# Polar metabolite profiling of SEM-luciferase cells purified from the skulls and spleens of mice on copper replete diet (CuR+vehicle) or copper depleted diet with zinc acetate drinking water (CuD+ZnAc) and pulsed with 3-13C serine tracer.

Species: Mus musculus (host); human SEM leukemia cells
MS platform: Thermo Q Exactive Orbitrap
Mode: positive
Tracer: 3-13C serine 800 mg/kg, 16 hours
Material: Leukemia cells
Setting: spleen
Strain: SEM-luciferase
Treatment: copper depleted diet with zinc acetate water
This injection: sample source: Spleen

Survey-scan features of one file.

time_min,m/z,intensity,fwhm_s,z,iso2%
9.04,141.065,1.4e5,22,-,-
9.04,294.106,1.3e5,149,-,-
9.06,528.020,1.8e5,15,-,-
9.06,135.080,9.4e4,16,-,-
9.08,173.020,5.1e5,14,-,-
9.08,428.360,4.4e5,196,-,-
9.08,390.969,3.6e5,14,-,-
9.08,392.965,3.5e5,12,-,-
9.08,98.984,1.8e5,16,-,-
9.08,552.991,1.5e5,5,-,-
9.08,482.121,1.4e5,14,-,-
9.08,216.193,1.3e5,20,-,-
9.08,131.117,1.0e5,9,-,-
9.09,96.080,1.1e5,7,-,-
9.09,213.046,1.0e5,8,-,-
9.09,236.091,9.4e4,7,-,-
9.11,376.974,4.0e5,14,-,-
9.11,193.008,3.8e5,13,-,-
9.11,262.043,3.7e5,32,-,-
9.11,463.063,2.8e5,23,-,-
9.11,394.961,2.3e5,10,-,-
9.11,272.994,2.2e5,23,-,-
9.11,195.002,1.8e5,10,-,-
9.11,380.970,1.4e5,7,-,-
9.11,486.097,1.3e5,14,-,-
9.11,140.010,1.0e5,7,-,-
9.13,378.971,2.1e5,13,-,-
9.13,272.010,2.0e5,21,-,-
9.13,193.001,1.3e5,20,-,-
9.13,472.310,1.3e5,25,-,-
9.13,267.188,1.2e5,24,-,-
9.13,246.055,1.1e5,12,-,-
9.13,125.076,1.0e5,10,-,-
9.13,210.183,9.2e4,7,-,-
9.15,312.103,2.2e5,151,-,-
9.15,435.194,1.9e5,136,-,-
9.15,431.054,1.2e5,8,-,-
9.15,386.143,1.2e5,17,-,-
9.15,165.018,1.1e5,9,-,-
9.15,289.239,1.0e5,8,-,-
